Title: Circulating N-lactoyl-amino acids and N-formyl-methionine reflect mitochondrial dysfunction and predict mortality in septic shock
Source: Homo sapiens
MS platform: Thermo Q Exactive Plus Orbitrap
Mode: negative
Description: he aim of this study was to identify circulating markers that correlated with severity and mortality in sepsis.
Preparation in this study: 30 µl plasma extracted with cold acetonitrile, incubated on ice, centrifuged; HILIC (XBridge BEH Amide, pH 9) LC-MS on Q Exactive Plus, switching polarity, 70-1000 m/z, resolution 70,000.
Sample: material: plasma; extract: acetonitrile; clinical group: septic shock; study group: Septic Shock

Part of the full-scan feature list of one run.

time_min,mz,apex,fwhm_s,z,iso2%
1.45,316.739,6.7e5,3,-,-
1.45,126.909,5.5e5,3,-,-
1.45,225.070,4.2e5,6,-,-
1.45,225.060,3.8e5,5,-,-
1.45,583.256,3.7e5,3,-,-
1.45,419.207,3.6e5,5,-,-
1.45,318.737,3.3e5,3,-,-
1.45,126.017,3.1e5,8,-,-
1.45,300.263,2.8e5,5,-,-
1.45,207.012,2.3e5,6,-,-
1.45,220.887,2.3e5,5,-,-
1.45,257.212,1.2e5,9,-,-
1.45,475.343,1.2e5,5,-,-
1.45,231.051,1.1e5,5,-,-
1.45,223.134,1.1e5,5,-,-
1.45,313.119,1.1e5,12,-,-
1.45,265.075,1.1e5,13,-,-
1.45,248.111,1.0e5,5,-,-
1.45,244.931,1.0e5,9,-,-
1.45,136.040,1.0e5,16,-,-
1.45,207.066,1.0e5,8,-,-
1.45,158.066,9.9e4,5,-,-
1.45,174.056,8.6e4,6,-,-
1.47,269.212,8.2e5,8,1,-
1.47,242.013,6.0e5,7,-,-
1.47,142.051,5.7e5,7,-,-
1.47,185.155,5.5e5,5,-,-
1.47,246.992,5.0e5,5,-,-
1.47,87.045,4.7e5,10,-,-
1.47,892.607,4.5e5,6,1,-
1.47,303.145,4.3e5,6,-,-
1.47,232.059,4.1e5,6,-,-
1.47,291.125,2.9e5,6,-,-
1.47,329.176,2.9e5,6,-,-
1.47,319.228,2.8e5,6,-,-
1.47,219.139,2.3e5,7,-,-
1.47,277.145,2.2e5,7,-,-
1.47,291.626,1.9e5,3,-,-
1.47,84.009,1.8e5,14,-,-
1.47,237.077,1.8e5,5,-,-
1.47,239.060,1.6e5,7,-,-
1.47,890.591,1.6e5,5,-,-
1.47,209.155,1.3e5,5,-,-
1.47,324.254,1.2e5,7,-,-
1.47,126.952,1.1e5,5,-,-
1.47,71.014,9.2e4,31,-,-
1.47,138.019,8.1e4,14,-,-
1.47,232.993,7.4e4,5,-,-
1.49,267.196,7.6e5,7,1,-
1.49,852.614,4.6e5,7,1,-
1.49,178.992,4.6e5,6,-,-
1.49,181.992,4.2e5,6,-,-
1.49,369.115,4.0e5,7,-,-
1.49,291.196,3.6e5,7,1,-
1.49,149.133,3.4e5,6,-,-
1.49,849.575,1.8e5,7,-,-
1.49,147.020,1.7e5,6,-,-
1.49,368.119,1.2e5,6,-,-
1.49,234.976,9.6e4,19,-,-
1.49,376.097,9.1e4,5,-,-
1.49,285.207,7.8e4,12,-,-
1.49,518.859,7.5e4,5,-,-
1.49,242.985,7.1e4,18,-,-
1.49,268.997,7.0e4,6,-,-
1.49,96.515,6.7e4,5,-,-
1.49,329.153,6.4e4,6,-,-
1.51,236.105,8.4e5,6,1,-
1.51,772.529,5.8e5,6,1,-
1.51,838.560,5.7e5,6,1,-
1.51,243.196,4.9e5,7,1,-
1.51,179.108,4.7e5,10,-,-
1.51,162.020,3.9e5,7,-,-
1.51,209.082,3.2e5,10,-,-
1.51,93.035,3.1e5,6,-,-
1.51,309.171,3.0e5,8,-,-
1.51,93.400,2.9e5,5,-,-
1.51,331.191,2.8e5,6,-,-
1.51,473.364,2.6e5,7,-,-
1.51,261.150,2.5e5,6,-,-
1.51,245.093,2.4e5,5,-,-
1.51,573.452,2.2e5,8,1,-
1.51,847.560,2.1e5,5,-,-
1.51,220.147,2.1e5,5,-,-
1.51,575.468,1.8e5,8,-,-
1.51,86.025,1.7e5,118,-,-
1.51,287.223,1.6e5,12,-,-
1.51,265.181,1.6e5,8,-,-
1.51,593.479,1.5e5,8,-,-
1.51,826.594,1.4e5,6,-,-
1.51,93.512,1.3e5,6,-,-
1.51,854.588,1.2e5,6,-,-
1.51,493.016,1.1e5,5,-,-
1.51,181.123,1.0e5,8,-,-
1.51,587.432,9.6e4,7,-,-
1.51,577.483,9.4e4,7,-,-
1.51,407.207,6.4e4,5,-,-
1.51,255.114,5.9e4,12,-,-
1.51,231.160,4.8e4,5,-,-
1.53,722.513,7.2e5,5,1,-
1.53,191.108,6.4e5,10,1,-
1.53,774.544,6.3e5,5,1,-
1.53,790.537,6.0e5,6,1,-
1.53,750.543,5.5e5,6,1,-
1.53,292.101,5.1e5,6,1,-
1.53,445.332,5.0e5,5,1,-
1.53,851.593,3.8e5,6,-,-
1.53,173.072,3.6e5,9,-,-
1.53,414.301,3.5e5,7,-,-
1.53,776.559,3.2e5,5,-,-
1.53,788.523,2.9e5,5,-,-
1.53,404.208,2.8e5,6,-,-
1.53,373.275,2.8e5,7,1,-
1.53,814.561,2.7e5,5,1,-
1.53,827.596,2.5e5,8,1,-
1.53,295.807,1.8e5,35,-,-
1.53,368.280,1.8e5,5,-,-
1.53,347.259,8.2e4,5,-,-
1.53,607.458,8.0e4,6,-,-
1.53,285.125,7.8e4,9,-,-
1.53,443.317,6.7e4,5,-,-
1.53,130.931,5.0e4,15,-,-
1.55,799.561,8.5e5,8,1,-
1.55,162.056,4.8e5,6,-,-
1.55,412.286,4.6e5,6,-,-
1.55,155.071,4.1e5,8,-,-
1.55,605.406,4.0e5,6,1,-
1.55,147.118,4.0e5,7,-,-
1.55,284.223,3.5e5,6,-,-
1.55,724.527,2.5e5,5,-,-
1.55,135.056,2.1e5,12,-,-
1.55,171.012,1.9e5,7,-,-
1.55,349.123,1.5e5,6,-,-
1.55,609.474,1.2e5,7,-,-
1.55,611.489,9.4e4,5,-,-
1.55,489.322,9.0e4,5,-,-
1.55,152.986,8.5e4,8,-,-
1.55,90.845,8.5e4,5,-,-
1.55,517.390,6.6e4,5,-,-
1.55,195.033,6.4e4,6,-,-
1.57,385.169,8.7e5,7,1,-
1.57,429.301,6.7e5,6,-,-
1.57,742.540,4.6e5,5,1,-
1.57,714.508,3.7e5,5,1,-
1.57,716.523,2.0e5,6,-,-
1.57,629.964,1.7e5,5,-,-
1.57,149.097,1.7e5,7,-,-
1.57,362.116,1.7e5,7,-,-
1.57,180.103,1.5e5,5,-,-
1.57,375.291,1.5e5,7,-,-
1.57,425.255,1.4e5,8,-,-
1.57,225.124,7.6e4,7,-,-
1.57,319.191,7.5e4,6,-,-
1.57,137.036,3.8e4,31,-,-
1.59,246.075,9.3e5,5,2,-
1.59,85.004,5.5e5,14,-,-
1.59,156.067,5.3e5,5,-,-
1.59,155.108,3.6e5,6,-,-
1.59,279.614,3.4e5,7,2,-
1.59,455.247,2.5e5,6,-,-
1.59,120.045,1.7e5,5,-,-
1.59,387.185,1.6e5,6,-,-
1.59,92.051,1.3e5,4,-,-
1.59,214.108,1.1e5,6,-,-
1.59,201.113,7.3e4,7,-,-
1.59,217.062,7.1e4,8,-,-
1.61,221.082,9.2e5,5,-,-
1.61,107.050,8.7e5,5,-,-
1.61,163.076,7.7e5,5,-,-
1.61,631.980,6.4e5,4,1,-
1.61,315.254,6.0e5,6,1,-
1.61,759.566,5.9e5,6,1,-
1.61,509.288,5.7e5,4,-,-
1.61,151.040,5.6e5,5,-,-
1.61,163.040,5.0e5,4,-,-
1.61,253.145,4.6e5,4,-,-
1.61,201.150,3.8e5,5,-,-
1.61,189.096,3.7e5,4,-,-
1.61,861.550,3.6e5,4,1,-
1.61,507.273,3.6e5,4,-,-
1.61,485.106,3.4e5,4,-,-
1.61,173.118,3.3e5,8,-,-
1.61,394.127,2.4e5,5,-,-
1.61,82.954,2.4e5,6,-,-
1.61,128.035,2.1e5,8,-,-
1.61,119.025,1.9e5,5,-,-
1.61,181.087,1.5e5,6,-,-
1.61,281.619,1.4e5,4,-,-
1.61,267.091,1.2e5,19,-,-
1.61,199.098,1.2e5,5,-,-
1.61,232.561,9.4e4,12,-,-
1.61,224.971,9.1e4,9,-,-
1.61,84.951,8.8e4,7,-,-
1.61,445.190,7.1e4,9,-,-
1.61,177.092,7.0e4,11,-,-
1.61,265.089,6.7e4,11,-,-
1.61,247.095,6.6e4,5,-,-
1.61,278.086,6.2e4,9,-,-
1.61,235.134,5.9e4,7,-,-
1.61,195.103,4.5e4,5,-,-
1.63,761.581,6.4e5,7,1,-
1.63,255.087,6.1e5,12,1,-
1.63,498.290,5.9e5,4,-,-
1.63,277.144,5.8e5,6,-,-
1.63,209.118,4.3e5,6,-,-
1.63,202.051,4.2e5,6,-,-
1.63,134.895,3.9e5,6,-,-
1.63,199.134,1.6e5,5,-,-
1.63,136.891,8.6e4,17,-,-
1.63,792.576,4.6e4,18,-,-
1.65,471.127,7.2e5,6,1,-
1.65,263.129,3.0e5,5,1,-
1.65,92.035,2.6e5,46,-,-
1.65,85.030,2.5e5,17,-,-
1.65,423.239,2.1e5,6,-,-
1.65,138.056,1.9e5,11,-,-
1.65,439.374,1.3e5,6,-,-
1.65,125.036,1.2e5,8,-,-
1.65,237.077,1.1e5,12,-,-
1.65,165.056,9.9e4,6,-,-
1.65,132.868,9.2e4,21,-,-
1.65,886.618,6.2e4,5,-,-
1.65,134.061,4.8e4,7,-,-
1.65,870.678,4.7e4,26,-,-
1.67,177.040,8.6e5,11,1,-
1.67,211.059,3.7e5,15,1,-
1.67,157.050,3.7e5,19,-,-
1.67,222.114,1.4e5,5,-,-
1.67,281.101,1.0e5,5,-,-
1.67,178.051,8.4e4,12,-,-
1.67,197.082,7.8e4,9,-,-
1.67,608.393,7.4e4,5,-,-
1.67,819.552,5.8e4,9,1,-
1.67,160.025,5.3e4,8,-,-
1.67,159.030,5.2e4,25,-,-
1.67,449.291,5.2e4,8,-,-
1.67,424.198,5.1e4,8,-,-
1.67,229.072,5.0e4,13,-,-
1.67,139.088,4.5e4,8,-,-
1.67,227.033,4.4e4,15,-,-
1.69,565.363,6.2e5,6,1,-
1.69,458.003,5.4e5,5,1,101
1.69,626.346,3.3e5,5,1,-
1.69,129.006,2.0e5,9,-,-
1.69,461.997,1.9e5,4,-,-
1.69,585.353,1.8e5,5,-,-
1.69,455.029,1.4e5,4,-,-
1.69,457.025,1.1e5,5,-,-
1.69,297.124,8.5e4,6,-,-
1.69,397.004,8.4e4,5,-,-
1.69,253.135,7.6e4,6,-,-
1.69,129.073,7.4e4,15,-,-
1.69,534.123,7.1e4,6,-,-
1.69,387.254,5.1e4,7,-,-
1.69,200.093,5.1e4,19,-,-
1.69,672.389,4.6e4,5,-,-
1.71,585.331,3.5e5,5,1,-
1.71,583.337,2.5e5,6,-,-
1.71,568.362,2.1e5,5,-,-
1.71,600.331,1.4e5,5,-,-
1.71,650.404,1.3e5,5,-,-
1.71,605.321,9.6e4,5,-,-
1.71,510.253,5.8e4,4,-,-
1.71,92.025,5.4e4,20,-,-
1.71,423.098,4.3e4,7,-,-
1.73,480.309,7.5e5,6,1,-
1.73,524.278,5.1e5,6,1,-
1.73,561.331,4.9e5,5,1,-
1.73,556.326,3.7e5,6,-,-
1.73,449.255,2.9e5,5,-,-
1.73,581.321,2.0e5,6,-,-
1.73,540.330,1.9e5,6,1,-
1.73,514.133,1.8e5,5,-,-
1.73,566.384,1.2e5,5,-,-
1.73,123.902,7.0e4,30,-,-
1.73,648.388,7.0e4,6,-,-
1.73,409.236,6.7e4,5,-,-
1.75,500.278,8.9e5,6,1,-
1.75,557.320,8.0e5,7,1,-
1.75,624.388,2.9e5,7,1,-
1.75,513.272,1.1e5,6,-,-
1.75,328.162,8.5e4,6,-,-
1.75,110.976,7.7e4,9,-,-
1.75,530.302,7.0e4,5,-,-
1.75,169.017,5.4e4,11,-,-
1.75,191.056,5.1e4,8,-,-
1.75,102.010,3.4e4,15,-,-
1.75,163.025,3.3e4,7,-,-
1.77,478.294,5.1e5,7,1,-
1.77,552.331,2.4e5,7,1,-
1.77,341.170,1.4e5,7,2,-
1.77,256.628,1.4e5,6,2,-
1.77,243.899,1.0e5,6,-,-
1.77,161.913,8.7e4,9,-,-
1.77,162.940,7.9e4,8,-,-
1.77,540.366,6.5e4,5,-,-
1.79,476.278,4.8e5,6,1,-
1.79,214.033,1.1e5,10,-,-
1.79,129.067,7.5e4,13,-,-
1.79,426.214,7.1e4,11,-,-
1.79,129.076,6.7e4,15,-,-
1.79,821.566,5.8e4,12,-,-
1.79,486.138,5.3e4,9,-,-
1.79,130.095,4.3e4,9,-,-
1.79,110.025,3.6e4,27,-,-
1.81,452.278,3.3e5,6,1,-
1.81,394.056,2.5e5,10,-,-
1.81,263.023,2.2e5,14,-,-
1.81,526.315,5.8e4,7,-,-
1.81,764.557,4.8e4,5,-,-
1.81,398.124,4.4e4,7,-,-
1.81,257.070,3.3e4,15,-,-
1.81,430.296,3.1e4,5,-,-
1.83,216.078,9.3e4,14,-,-
1.83,172.088,5.9e4,13,-,-
1.83,525.070,4.1e4,5,-,-
1.83,101.981,3.8e4,10,-,-
1.85,117.030,6.5e5,11,-,-
1.85,95.025,1.7e5,125,-,-
1.85,331.061,1.5e5,11,-,-
1.85,117.071,1.2e5,8,-,-
1.85,268.997,1.1e5,12,-,-
1.85,149.061,1.1e5,18,-,-
1.85,432.981,5.9e4,10,-,-
1.85,169.048,5.6e4,6,-,-
1.85,139.076,5.3e4,21,-,-
1.85,427.270,4.3e4,6,-,-
1.85,223.065,4.2e4,8,-,-
1.85,207.066,3.5e4,12,-,-
1.87,164.035,3.4e5,13,-,-
1.87,389.270,2.9e5,30,1,-
1.87,133.992,2.9e5,13,-,-
1.87,438.137,2.4e5,7,1,-
1.87,243.992,2.2e5,13,-,-
1.87,471.127,2.2e5,11,1,-
1.87,130.066,2.1e5,14,-,-
1.87,113.097,2.1e5,19,-,-
1.87,171.103,2.1e5,19,-,-
1.87,239.092,1.7e5,17,-,-
1.87,212.037,1.0e5,13,-,-
1.87,115.035,9.8e4,4,-,-
1.87,199.018,6.4e4,13,-,-
1.87,179.057,5.6e4,15,-,-
1.87,430.984,5.5e4,6,-,-
1.87,134.007,5.2e4,11,-,-
1.87,164.986,4.5e4,12,-,-
1.87,439.374,4.2e4,15,-,-
1.87,749.175,4.0e4,10,-,-
1.87,253.135,4.0e4,21,-,-
1.87,329.233,3.9e4,20,-,-
1.87,187.097,3.8e4,23,-,-
1.87,174.056,3.6e4,23,-,-
1.87,461.124,3.3e4,6,-,-
1.89,471.197,7.6e5,8,1,4
1.89,211.029,2.9e5,13,-,-
1.89,156.024,2.8e5,12,-,-
1.89,91.030,2.1e5,34,-,-
1.89,108.020,1.5e5,13,-,-
1.89,115.035,1.2e5,12,-,-
1.89,451.307,1.0e5,17,-,-
1.89,213.045,9.2e4,10,-,-
1.89,133.051,8.1e4,10,-,-
1.89,685.229,7.1e4,8,-,-
1.89,111.009,6.4e4,28,-,-
1.89,488.160,5.9e4,7,-,-
1.89,168.981,5.5e4,12,-,-
1.89,88.004,3.6e4,30,-,-
1.89,185.082,3.5e4,17,-,-
1.91,243.056,7.4e5,12,1,6
1.91,78.706,7.5e4,5,-,-
1.91,197.118,5.8e4,21,-,-
1.91,152.072,4.7e4,12,-,-
1.91,83.036,4.7e4,8,-,-
1.91,222.992,4.3e4,19,-,-
1.91,184.018,3.8e4,11,-,-
1.91,505.206,3.1e4,5,-,-
1.93,197.043,1.8e5,13,-,-
1.93,115.037,1.2e5,8,-,-
1.93,155.033,5.7e4,13,-,-
1.93,249.113,5.7e4,19,-,-
1.93,165.019,5.0e4,19,-,-
1.93,170.082,4.2e4,11,-,-
1.93,135.020,3.8e4,25,-,-
1.95,172.958,1.0e5,15,-,-
1.95,352.935,8.6e4,22,-,-
1.95,122.025,5.8e4,45,-,-
1.95,453.117,3.7e4,6,-,-
1.97,188.072,7.6e5,18,1,-
1.97,87.045,5.1e5,14,1,-
1.97,437.143,2.3e5,11,-,-
1.97,183.066,2.0e5,15,-,-
1.97,175.025,1.1e5,9,-,-
1.97,411.120,9.1e4,7,-,-
1.97,375.143,8.3e4,8,-,-
1.97,271.094,5.4e4,11,-,-
1.97,241.040,5.2e4,46,-,-
1.97,189.040,4.7e4,8,-,-
1.97,213.017,3.7e4,8,-,-
1.97,136.991,3.6e4,24,-,-
1.97,293.139,3.3e4,11,-,-
1.97,223.170,3.2e4,6,-,-
